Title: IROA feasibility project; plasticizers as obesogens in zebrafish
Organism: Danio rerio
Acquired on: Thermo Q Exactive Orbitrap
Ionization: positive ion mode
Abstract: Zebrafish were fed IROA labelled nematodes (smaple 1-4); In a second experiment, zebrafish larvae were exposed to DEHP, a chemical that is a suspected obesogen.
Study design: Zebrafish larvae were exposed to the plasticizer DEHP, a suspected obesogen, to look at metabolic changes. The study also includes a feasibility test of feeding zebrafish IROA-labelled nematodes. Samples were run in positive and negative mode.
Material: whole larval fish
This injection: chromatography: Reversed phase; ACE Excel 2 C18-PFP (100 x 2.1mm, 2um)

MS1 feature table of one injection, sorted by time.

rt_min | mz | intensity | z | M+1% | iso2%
11.41 | 211.169 | 3.8e4 | - | - | -
11.41 | 225.195 | 2.5e5 | 1 | 12 | -
11.41 | 353.229 | 4.9e4 | - | - | -
11.41 | 181.122 | 1.1e5 | - | - | -
11.41 | 124.515 | 8.9e4 | - | - | -
11.41 | 350.091 | 4.4e4 | - | - | -
11.42 | 223.096 | 2.4e5 | 1 | 7 | -
11.42 | 144.048 | 1.6e5 | - | - | -
11.42 | 133.520 | 1.2e5 | - | - | -
11.42 | 361.613 | 1.1e5 | - | - | -
11.42 | 165.863 | 8.4e4 | - | - | -
11.42 | 389.645 | 8.0e4 | 2 | 58 | -
11.42 | 862.345 | 6.3e4 | - | - | -
11.42 | 172.045 | 5.7e4 | - | - | -
11.42 | 363.121 | 4.4e4 | - | - | -
11.42 | 185.060 | 2.7e5 | 2 | 15 | -
11.42 | 107.049 | 2.5e5 | - | - | -
11.42 | 232.058 | 2.3e5 | - | - | -
11.42 | 123.033 | 2.3e5 | - | - | -
11.42 | 597.215 | 2.2e5 | 1 | 31 | -
11.42 | 77.038 | 2.0e5 | - | - | -
11.42 | 190.086 | 1.8e5 | - | - | -
11.42 | 289.049 | 1.8e5 | 1 | 10 | -
11.42 | 333.583 | 1.8e5 | 2 | 39 | -
11.42 | 148.076 | 1.6e5 | - | - | -
11.42 | 249.563 | 1.4e5 | 2 | 28 | -
11.42 | 834.346 | 1.2e5 | 1 | 52 | -
11.42 | 151.533 | 1.1e5 | - | - | -
11.42 | 330.076 | 1.0e5 | - | - | -
11.42 | 104.062 | 9.2e4 | - | - | -
11.42 | 369.112 | 7.8e4 | - | - | -
11.42 | 142.525 | 7.4e4 | - | - | -
11.42 | 413.101 | 7.1e4 | - | - | -
11.42 | 304.094 | 6.8e4 | - | - | -
11.42 | 311.196 | 6.1e4 | - | - | -
11.42 | 550.241 | 5.4e4 | - | - | -
11.42 | 878.308 | 5.3e4 | 1 | 35 | -
11.42 | 157.553 | 5.0e4 | - | - | -
11.42 | 469.162 | 4.9e4 | - | - | -
11.42 | 172.152 | 4.2e4 | - | - | -
11.43 | 144.563 | 2.5e5 | - | - | -
11.43 | 192.065 | 2.3e5 | - | - | -
11.43 | 141.044 | 1.9e5 | - | - | -
11.43 | 91.053 | 1.8e5 | - | - | -
11.43 | 569.218 | 1.6e5 | 1 | 30 | -
11.43 | 345.112 | 1.3e5 | 1 | 17 | -
11.43 | 386.138 | 9.4e4 | - | - | -
11.43 | 79.054 | 8.9e4 | - | - | -
11.43 | 884.326 | 8.0e4 | 1 | 47 | -
11.43 | 417.678 | 7.3e4 | 2 | 29 | -
11.43 | 135.558 | 6.8e4 | - | - | -
11.43 | 205.573 | 6.6e4 | - | - | -
11.43 | 856.324 | 6.1e4 | 1 | 36 | -
11.43 | 553.248 | 5.9e4 | - | - | -
11.43 | 307.059 | 5.6e4 | - | - | -
11.43 | 132.540 | 5.1e4 | - | - | -
11.43 | 74.023 | 4.9e4 | - | - | -
11.43 | 129.091 | 4.1e4 | - | - | -
11.43 | 152.552 | 2.8e5 | 2 | 15 | -
11.43 | 186.054 | 1.1e5 | - | - | -
11.43 | 257.081 | 1.1e5 | 2 | 19 | -
11.43 | 187.126 | 7.4e4 | - | - | -
11.43 | 121.077 | 6.2e4 | - | - | -
11.43 | 591.201 | 4.3e4 | - | - | -
11.43 | 156.070 | 7.5e4 | - | - | -
11.43 | 160.539 | 6.4e4 | - | - | -
11.43 | 156.030 | 6.3e4 | - | - | -
11.43 | 245.059 | 5.5e4 | - | - | -
11.43 | 98.096 | 5.1e4 | - | - | -
11.43 | 353.089 | 3.9e4 | - | - | -
11.44 | 636.223 | 6.8e4 | - | - | -
11.44 | 74.096 | 5.0e4 | - | - | -
11.44 | 381.119 | 4.0e4 | - | - | -
11.44 | 614.245 | 1.9e5 | 1 | 41 | -
11.44 | 592.262 | 5.3e4 | - | - | -
11.44 | 409.152 | 5.2e4 | - | - | -
11.44 | 153.127 | 4.4e4 | - | - | -
11.44 | 248.555 | 2.0e5 | - | - | -
11.44 | 171.138 | 9.5e4 | - | - | -
11.44 | 204.566 | 8.2e4 | - | - | -
11.44 | 437.182 | 3.7e4 | - | - | -
11.45 | 226.559 | 2.7e5 | 2 | 25 | -
11.45 | 118.065 | 2.1e5 | - | - | -
11.45 | 317.195 | 9.2e4 | - | - | -
11.45 | 108.536 | 7.7e4 | - | - | -
11.45 | 74.023 | 6.2e4 | - | - | -
11.45 | 252.095 | 4.1e4 | - | - | -
11.45 | 334.221 | 3.8e4 | - | - | -
11.45 | 187.087 | 2.2e5 | - | - | -
11.45 | 653.257 | 1.6e5 | 1 | 36 | -
11.45 | 339.176 | 1.1e5 | - | - | -
11.45 | 113.036 | 1.0e5 | - | - | -
11.45 | 271.068 | 1.0e5 | - | - | -
11.45 | 97.076 | 7.1e4 | - | - | -
11.45 | 90.507 | 6.7e4 | - | - | -
11.45 | 608.224 | 5.7e4 | - | - | -
11.45 | 675.238 | 4.8e4 | - | - | -
11.45 | 456.688 | 4.4e4 | - | - | -
11.45 | 115.112 | 4.3e4 | - | - | -
11.45 | 299.185 | 3.9e4 | - | - | -
11.45 | 284.070 | 3.7e4 | - | - | -
11.45 | 117.057 | 1.3e5 | - | - | -
11.45 | 144.081 | 1.1e5 | - | - | -
11.45 | 171.038 | 9.3e4 | - | - | -
11.45 | 84.057 | 6.3e4 | - | - | -
11.45 | 143.072 | 6.3e4 | - | - | -
11.45 | 115.054 | 4.2e4 | - | - | -
11.45 | 172.038 | 3.9e4 | - | - | -
11.46 | 631.276 | 3.0e5 | 1 | 36 | -
11.46 | 246.065 | 2.3e5 | 2 | 28 | -
11.46 | 328.060 | 2.2e5 | 1 | 18 | -
11.46 | 343.106 | 1.6e5 | 1 | 23 | -
11.46 | 147.068 | 1.2e5 | - | - | -
11.46 | 203.081 | 1.0e5 | - | - | -
11.46 | 609.293 | 6.8e4 | 1 | 21 | -
11.46 | 304.141 | 6.8e4 | - | - | -
11.46 | 185.627 | 6.2e4 | - | - | -
11.46 | 183.566 | 5.3e4 | - | - | -
11.46 | 175.576 | 5.2e4 | - | - | -
11.46 | 261.087 | 4.5e4 | - | - | -
11.46 | 369.087 | 4.3e4 | - | - | -
11.46 | 156.545 | 3.9e4 | - | - | -
11.46 | 309.204 | 3.6e4 | - | - | -
11.46 | 132.081 | 2.5e5 | - | - | -
11.46 | 142.539 | 2.5e5 | - | - | -
11.46 | 336.192 | 2.1e5 | 1 | 20 | -
11.46 | 268.060 | 2.1e5 | 2 | 24 | -
11.46 | 349.111 | 7.9e4 | - | - | -
11.46 | 150.525 | 7.6e4 | 2 | 15 | -
11.46 | 170.059 | 7.1e4 | - | - | -
11.46 | 224.070 | 6.9e4 | - | - | -
11.46 | 103.050 | 4.9e4 | - | - | -
11.46 | 476.194 | 4.3e4 | 2 | 65 | -
11.46 | 144.020 | 4.1e4 | - | - | -
11.46 | 261.159 | 4.0e4 | - | - | -
11.46 | 311.182 | 3.7e4 | - | - | -
11.46 | 674.507 | 3.6e4 | 1 | 46 | -
11.47 | 88.023 | 2.3e5 | - | - | -
11.47 | 154.539 | 5.2e4 | - | - | -
11.47 | 647.240 | 5.0e4 | 1 | 47 | -
11.47 | 163.544 | 4.7e4 | - | - | -
11.47 | 178.099 | 3.7e4 | - | - | -
11.47 | 152.036 | 3.6e4 | - | - | -
11.47 | 384.122 | 1.1e5 | 1 | 25 | -
11.47 | 143.041 | 4.7e4 | - | - | -
11.47 | 389.102 | 4.4e4 | - | - | -
11.47 | 153.026 | 3.8e4 | - | - | -
11.48 | 424.327 | 1.4e5 | 1 | 27 | -
11.48 | 429.282 | 6.3e4 | 1 | 28 | -
11.48 | 90.504 | 4.9e4 | - | - | -
11.48 | 369.188 | 4.8e4 | 1 | 17 | -
11.48 | 213.109 | 4.3e4 | - | - | -
11.48 | 407.299 | 6.0e4 | 1 | 25 | -
11.50 | 109.042 | 4.1e4 | - | - | -
11.51 | 73.532 | 5.7e4 | - | - | -
11.51 | 89.507 | 1.1e5 | - | - | -
11.52 | 90.548 | 5.0e4 | - | - | -
11.52 | 103.037 | 4.8e4 | - | - | -
11.52 | 255.156 | 4.6e4 | - | - | -
11.52 | 148.977 | 4.6e4 | - | - | -
11.52 | 97.515 | 4.4e4 | - | - | -
11.52 | 245.174 | 1.5e5 | 1 | 12 | -
11.52 | 227.164 | 6.5e4 | 1 | 13 | -
11.52 | 90.502 | 4.5e4 | - | - | -
11.52 | 251.127 | 4.4e4 | - | - | -
11.52 | 193.973 | 4.3e4 | - | - | -
11.52 | 152.947 | 4.1e4 | - | - | -
11.52 | 183.091 | 4.0e4 | 2 | 29 | -
11.53 | 102.006 | 7.5e4 | - | - | -
11.54 | 123.049 | 9.6e4 | - | - | -
11.54 | 195.137 | 8.2e4 | - | - | -
11.54 | 175.112 | 4.2e4 | - | - | -
11.54 | 213.148 | 4.1e4 | - | - | -
11.54 | 172.169 | 1.0e5 | 1 | 12 | -
11.54 | 94.546 | 7.5e4 | - | - | -
11.54 | 90.507 | 6.0e4 | - | - | -
11.54 | 83.517 | 5.2e4 | - | - | -
11.55 | 151.075 | 1.7e5 | 1 | 11 | -
11.55 | 186.019 | 4.6e4 | - | - | -
11.55 | 230.247 | 4.7e4 | - | - | -
11.57 | 89.507 | 1.1e5 | - | - | -
11.57 | 343.295 | 1.0e5 | 1 | 20 | -
11.57 | 169.159 | 9.3e4 | 1 | 15 | -
11.57 | 73.532 | 5.7e4 | - | - | -
11.57 | 168.016 | 5.7e4 | - | - | -
11.58 | 91.024 | 1.0e5 | - | - | -
11.58 | 111.522 | 6.5e4 | - | - | -
11.58 | 376.201 | 3.0e5 | 1 | 24 | 4
11.58 | 229.143 | 1.2e5 | - | - | -
11.58 | 392.227 | 5.2e4 | 1 | 36 | -
11.58 | 127.112 | 4.1e4 | - | - | -
11.59 | 397.183 | 4.4e4 | 1 | 21 | -
11.60 | 293.109 | 4.0e4 | 1 | 24 | -
11.60 | 79.018 | 2.6e5 | - | - | -
11.61 | 102.008 | 6.5e4 | - | - | -
11.61 | 272.221 | 4.3e4 | - | - | -
11.61 | 181.086 | 4.5e4 | - | - | -
11.63 | 137.132 | 1.5e5 | 1 | 12 | -
11.64 | 73.065 | 7.1e4 | - | - | -
11.64 | 90.548 | 4.7e4 | - | - | -
